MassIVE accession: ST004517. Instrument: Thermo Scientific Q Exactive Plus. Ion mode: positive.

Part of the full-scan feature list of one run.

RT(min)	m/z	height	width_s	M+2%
1.47	206.102	1.8e6	5	-
1.47	132.095	1.4e6	12	-
1.47	103.054	1.3e6	12	-
1.47	132.110	7.6e5	5	-
1.47	260.197	6.2e5	5	-
1.49	113.034	3.5e6	8	-
1.49	269.088	2.8e6	5	-
1.49	98.512	2.3e6	5	-
1.49	355.150	6.4e5	5	-
1.49	115.075	5.5e5	7	-
1.49	132.151	5.3e5	5	-
1.50	118.086	4.4e6	55	-
1.50	162.055	1.5e6	6	-
1.50	129.102	1.1e6	6	-
1.50	406.172	1.1e6	5	-
1.50	224.055	7.6e5	6	-
1.50	117.055	7.2e5	8	-
1.51	219.134	1.8e6	5	-
1.51	103.054	1.2e6	4	-
1.54	151.061	2.7e6	5	-
1.56	315.177	1.6e6	5	9
1.58	229.118	2.9e6	5	-
1.58	212.103	6.0e5	7	-
1.59	132.113	5.8e5	6	-
1.60	86.094	1.2e6	13	-
1.60	264.144	6.7e5	24	-
1.61	220.118	3.0e6	16	-
1.61	86.094	1.4e6	9	-
1.61	217.155	1.2e6	5	-
1.61	86.099	8.4e5	6	-
1.63	294.155	3.1e6	10	-
1.63	268.104	2.7e6	6	-
1.63	261.144	8.9e5	18	-
1.63	86.100	8.0e5	5	-
1.65	153.066	1.1e6	8	-
1.69	253.093	9.9e5	11	-
1.72	182.067	1.3e6	7	-
1.73	240.181	7.0e5	22	-
1.74	88.076	3.9e6	14	-
1.74	184.060	1.0e6	8	-
